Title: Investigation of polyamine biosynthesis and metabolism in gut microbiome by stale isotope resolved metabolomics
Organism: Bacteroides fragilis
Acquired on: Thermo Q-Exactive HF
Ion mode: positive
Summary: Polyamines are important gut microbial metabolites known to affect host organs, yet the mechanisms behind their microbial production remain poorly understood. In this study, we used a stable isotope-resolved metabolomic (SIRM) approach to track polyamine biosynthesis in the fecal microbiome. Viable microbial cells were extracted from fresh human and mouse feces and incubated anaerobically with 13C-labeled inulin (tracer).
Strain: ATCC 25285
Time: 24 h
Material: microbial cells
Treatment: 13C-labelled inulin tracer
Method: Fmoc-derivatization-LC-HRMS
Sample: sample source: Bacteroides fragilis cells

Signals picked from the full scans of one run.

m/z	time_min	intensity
98.5125	9.06	4.9e6
393.2859	9.06	3.6e6
302.5769	9.06	3.3e6
728.2311	9.06	1.7e6
425.2069	9.06	1.3e6
368.1061	9.06	1.2e6
374.1061	9.07	4.1e6
570.2578	9.08	1.5e6
102.5095	9.08	1.2e6
559.6656	9.09	3.8e6
510.1313	9.09	1.2e6
442.0901	9.09	1.1e6
213.0544	9.09	9.7e5
418.3891	9.09	8.5e5
214.5456	9.10	7.6e6
104.0532	9.10	5.9e6
414.0951	9.10	3.6e6
410.0831	9.10	3.4e6
745.2239	9.10	3.0e6
434.0492	9.10	2.7e6
871.4003	9.10	1.3e6
329.1400	9.10	1.1e6
152.0706	9.10	9.4e5
553.6656	9.10	8.6e5
426.3213	9.11	3.3e6
389.1530	9.11	1.9e6
199.5493	9.11	1.4e6
781.1924	9.11	1.4e6
205.5405	9.11	1.3e6
512.3949	9.11	1.2e6
568.6712	9.11	1.0e6
375.1680	9.11	9.4e5
325.0877	9.11	7.8e5
762.2186	9.12	5.2e6
211.0572	9.12	3.5e6
426.0457	9.12	2.8e6
202.0519	9.12	2.8e6
79.0185	9.12	2.2e6
483.1914	9.12	2.1e6
767.2026	9.12	1.3e6
743.2454	9.12	1.2e6
148.0427	9.12	9.3e5
765.2255	9.12	9.2e5
439.3572	9.12	8.0e5
630.2476	9.12	7.9e5
176.0377	9.13	3.3e6
146.0449	9.13	2.7e6
235.0589	9.13	2.4e6
179.0782	9.13	1.3e6
797.1647	9.13	1.1e6
559.1245	9.13	1.0e6
383.1109	9.13	8.9e5
245.0042	9.13	8.4e5
223.5509	9.14	3.5e6
213.5265	9.14	2.4e6
190.5440	9.14	7.9e5
328.1366	9.14	4.7e6
374.1346	9.14	3.9e6
282.2064	9.14	2.7e6
452.1167	9.14	1.2e6
372.0987	9.14	1.2e6
342.3276	9.14	9.1e5
782.1951	9.14	8.3e5
110.0204	9.15	2.4e6
340.3211	9.15	1.7e6
543.6796	9.15	1.3e6
598.2017	9.15	1.2e6
419.3137	9.15	9.8e5
81.5212	9.15	8.3e5
375.1138	9.16	7.5e6
560.6734	9.16	4.2e6
746.2299	9.16	3.0e6
119.0857	9.16	2.4e6
527.1523	9.16	1.0e6
111.0206	9.16	9.2e5
412.6426	9.16	8.2e5
581.7214	9.17	2.2e6
395.6601	9.17	1.2e6
203.0526	9.17	1.0e6
344.3344	9.17	9.5e5
729.2385	9.17	9.2e5
730.2466	9.18	3.6e6
423.1494	9.18	1.4e6
286.5910	9.18	1.1e6
536.6989	9.18	9.7e5
98.0605	9.19	6.5e6
711.2733	9.19	1.4e6
397.1584	9.19	1.2e6
713.2516	9.19	8.0e5
544.6876	9.20	8.6e6
581.2199	9.20	3.7e6
230.5810	9.20	3.0e6
202.0788	9.20	2.5e6
582.2187	9.20	2.4e6
218.0538	9.20	2.2e6
358.1200	9.20	1.4e6
107.0859	9.20	1.0e6
598.7036	9.20	9.6e5
91.0546	9.20	8.9e5
774.3476	9.21	7.2e6
376.2953	9.21	5.5e6
119.0859	9.21	4.9e6
730.7483	9.21	3.2e6
495.1805	9.21	2.8e6
135.0806	9.21	2.2e6
749.2202	9.21	2.1e6
295.1178	9.21	1.3e6
697.2673	9.21	1.1e6
428.1288	9.21	8.0e5
431.1603	9.22	8.5e6
714.2606	9.22	7.8e6
566.2309	9.22	3.9e6
281.1385	9.22	3.7e6
565.2340	9.22	3.5e6
374.3631	9.22	2.7e6
279.2320	9.22	2.6e6
520.7127	9.22	2.4e6
396.6561	9.22	1.8e6
374.1862	9.22	1.5e6
527.6936	9.22	1.5e6
602.7619	9.22	1.4e6
400.1336	9.22	1.4e6
436.0471	9.22	1.3e6
851.3965	9.22	1.2e6
396.1127	9.22	1.1e6
531.2743	9.22	1.1e6
765.1924	9.22	9.4e5
706.2711	9.22	8.7e5
412.0839	9.22	8.4e5
207.5650	9.23	4.3e6
484.4363	9.23	2.2e6
198.5596	9.23	2.2e6
790.3165	9.23	1.5e6
394.0740	9.23	1.3e6
443.0945	9.23	8.6e5
575.2523	9.23	7.7e5
372.3474	9.24	3.6e6
733.2204	9.24	2.3e6
397.2010	9.24	1.8e6
304.8673	9.24	1.5e6
455.1656	9.24	1.4e6
496.1839	9.24	8.5e5
717.2482	9.25	6.4e6
219.5747	9.25	5.4e6
144.0656	9.25	3.0e6
460.2694	9.25	2.9e6
701.2831	9.25	2.6e6
524.2182	9.25	2.1e6
703.2593	9.25	2.0e6
435.1003	9.25	1.3e6
690.2860	9.25	1.3e6
315.2531	9.25	1.0e6
758.2674	9.25	9.4e5
479.2030	9.25	8.3e5
174.0762	9.26	2.3e6
608.7388	9.26	2.2e6
386.3630	9.26	1.3e6
189.5544	9.26	1.2e6
735.2292	9.26	1.1e6
588.1926	9.26	9.0e5
352.1544	9.28	7.8e6
572.2067	9.28	4.3e6
741.7798	9.28	3.7e6
130.0864	9.28	3.1e6
385.2123	9.28	3.0e6
757.7653	9.28	1.4e6
708.2772	9.28	1.2e6
179.0709	9.28	1.1e6
84.0814	9.28	9.9e5
364.1426	9.29	3.1e6
179.0932	9.29	2.4e6
609.2406	9.29	1.9e6
615.7121	9.29	1.6e6
785.2856	9.29	1.4e6
120.0932	9.29	1.3e6
416.3736	9.29	1.2e6
375.1397	9.29	1.0e6
804.2585	9.29	9.3e5
179.0950	9.30	3.0e6
604.2417	9.30	2.8e6
330.1101	9.30	1.7e6
538.7038	9.30	1.6e6
128.0708	9.30	1.4e6
244.2273	9.30	1.1e6
828.7904	9.30	9.6e5
220.0760	9.30	9.5e5
238.0863	9.30	8.9e5
369.1302	9.31	3.6e6
233.0598	9.31	3.6e6
402.6332	9.31	3.2e6
353.1578	9.31	1.9e6
821.8168	9.31	1.2e6
872.2956	9.32	3.8e6
445.1956	9.32	2.4e6
751.7823	9.32	1.6e6
418.2186	9.32	9.3e5
582.2598	9.33	4.0e6
543.2279	9.33	2.9e6
395.1968	9.33	1.7e6
382.3678	9.33	1.7e6
429.7335	9.33	1.4e6
795.2871	9.33	1.0e6
333.1233	9.33	8.0e5
170.0601	9.34	2.9e6
427.1212	9.34	1.8e6
439.2233	9.34	1.5e6
424.6195	9.34	1.5e6
731.2783	9.34	1.2e6
419.1279	9.34	9.1e5
199.1442	9.34	9.0e5
465.1213	9.35	6.0e6
427.1311	9.35	5.4e6
106.7893	9.35	2.2e6
718.2815	9.35	1.2e6
427.1379	9.35	4.6e6
395.2328	9.35	3.7e6
288.2533	9.35	3.1e6
805.7921	9.35	1.9e6
88.0237	9.35	1.5e6
121.0554	9.35	1.1e6
121.0594	9.36	4.2e6
426.1571	9.36	3.0e6
384.1339	9.36	1.9e6
121.0576	9.36	1.9e6
582.2097	9.36	9.5e5
121.4517	9.36	9.2e5
132.0809	9.37	4.3e6
443.1600	9.37	2.4e6
203.0815	9.37	2.3e6
451.1539	9.37	2.0e6
225.1023	9.37	1.7e6
762.7872	9.37	1.3e6
399.1702	9.37	1.3e6
94.0738	9.37	1.2e6
444.1638	9.37	1.2e6
179.7816	9.37	1.0e6
524.2755	9.37	8.4e5
383.1753	9.38	7.0e6
130.0653	9.38	6.3e6
231.0765	9.38	4.9e6
123.0717	9.38	3.3e6
102.0468	9.38	2.2e6
297.2425	9.38	2.2e6
383.1964	9.38	2.0e6
583.2627	9.38	2.0e6
106.7916	9.38	1.9e6
761.7854	9.38	1.5e6
873.8005	9.38	1.3e6
143.0731	9.38	1.3e6
337.2349	9.38	1.2e6
142.0653	9.38	1.1e6
183.0796	9.38	1.1e6
444.1917	9.39	7.4e6
79.9220	9.39	7.0e6
79.9235	9.39	5.4e6
104.0580	9.39	4.5e6
80.0335	9.39	3.3e6
80.0350	9.39	2.5e6
659.2175	9.39	1.9e6
187.0868	9.39	1.7e6
875.3042	9.39	1.5e6
772.7905	9.39	1.3e6
117.0577	9.39	1.3e6
80.1451	9.39	1.2e6
240.0519	9.39	1.1e6
129.0917	9.39	1.1e6
342.1490	9.39	9.9e5
568.2229	9.39	8.7e5
406.2208	9.39	8.6e5
304.8691	9.40	5.0e6
123.0692	9.40	2.0e6
853.3218	9.40	1.9e6
805.2907	9.40	1.6e6
185.0710	9.40	8.2e5
77.0394	9.41	2.5e6
317.1732	9.41	1.9e6
116.0345	9.41	1.1e6
720.3890	9.41	1.1e6
873.2992	9.42	2.4e6
120.9886	9.42	2.1e6
459.2280	9.42	1.2e6
332.2796	9.42	1.1e6
121.0691	9.43	6.1e6
211.1330	9.43	5.5e6
144.0809	9.43	5.3e6
92.0581	9.43	2.8e6
405.2174	9.43	2.6e6
121.0716	9.43	2.4e6
177.0700	9.43	1.9e6
178.9481	9.43	1.7e6
213.0183	9.43	1.5e6
183.0806	9.43	1.1e6
80.1463	9.43	1.0e6
208.0448	9.43	1.0e6
426.6592	9.43	9.7e5
181.9405	9.43	9.0e5
316.1697	9.44	8.1e6
121.0600	9.44	5.6e6
179.0762	9.44	5.3e6
558.7091	9.44	3.0e6
489.1792	9.44	2.3e6
299.1431	9.44	2.2e6
771.7877	9.44	2.2e6
376.0581	9.44	1.9e6
425.1498	9.44	1.9e6
548.7064	9.44	1.8e6
115.0546	9.44	1.7e6
762.2870	9.44	1.6e6
427.6661	9.44	1.5e6
160.0951	9.44	1.5e6
839.2947	9.44	1.5e6
476.2185	9.44	1.4e6
95.0496	9.44	1.4e6
229.1548	9.44	1.3e6
86.0606	9.44	1.2e6
121.1575	9.44	1.2e6
184.0885	9.44	1.2e6
121.0754	9.44	1.1e6
188.0657	9.44	1.1e6
138.0914	9.45	4.7e6
224.2010	9.45	3.9e6
121.1407	9.45	3.5e6
179.2214	9.45	2.4e6
77.0394	9.45	2.1e6
592.2116	9.45	1.6e6
625.7143	9.45	1.6e6
178.9516	9.45	1.2e6
286.2742	9.45	1.2e6
368.2051	9.45	1.2e6
182.2210	9.45	1.1e6
962.9704	9.45	1.1e6
891.2695	9.45	1.1e6
152.0624	9.45	1.1e6
120.9727	9.45	1.0e6
717.2509	9.45	9.7e5
131.0686	9.45	9.0e5
223.1077	9.45	8.0e5
728.2825	9.46	1.6e6
338.3416	9.46	1.4e6
143.9969	9.46	1.3e6
180.0853	9.46	1.2e6
444.1115	9.46	1.1e6
176.0625	9.46	1.1e6
741.2929	9.46	8.3e5
296.2221	9.47	6.1e6
453.2292	9.47	4.0e6
738.2853	9.47	2.4e6
377.1860	9.47	2.0e6
447.1914	9.47	1.8e6
493.1287	9.47	1.5e6
806.2938	9.47	1.2e6
91.0282	9.47	8.7e5
339.1424	9.47	8.1e5
273.0759	9.48	1.2e6
292.1332	9.48	1.1e6
111.0394	9.48	4.3e6
474.2083	9.48	3.6e6
772.2891	9.48	2.3e6
559.2105	9.48	2.1e6
337.1071	9.48	2.0e6
737.2531	9.48	1.1e6
582.2095	9.48	9.8e5
507.1895	9.49	2.4e6
261.1387	9.49	1.2e6
306.1318	9.49	1.0e6
626.2159	9.49	9.5e5
208.5622	9.50	8.2e6
513.1334	9.50	2.7e6
159.0290	9.50	2.2e6
566.6949	9.50	9.7e5
838.7937	9.50	8.3e5
171.1129	9.50	8.3e5
297.2255	9.51	1.3e6
84.9603	9.51	9.1e5
305.1285	9.52	4.2e6
388.2016	9.52	4.1e6
123.0405	9.52	8.2e5
550.2913	9.53	4.2e6
686.2495	9.53	1.0e6
582.7110	9.53	8.6e5
467.1730	9.54	1.5e6
233.1285	9.55	2.7e6
412.6356	9.56	1.9e6
551.2946	9.56	1.8e6
390.1101	9.56	1.2e6
514.1367	9.56	1.1e6
352.3210	9.56	8.2e5
207.5431	9.57	2.5e6
399.1704	9.57	1.7e6
195.0078	9.57	1.6e6
268.2272	9.57	1.6e6
491.0765	9.57	9.9e5
369.1810	9.57	8.8e5
99.5316	9.58	7.7e6
379.1329	9.58	4.3e6
102.0343	9.58	3.3e6
233.0598	9.58	3.3e6
236.0343	9.58	1.5e6
94.0456	9.58	1.3e6
81.5212	9.58	1.1e6
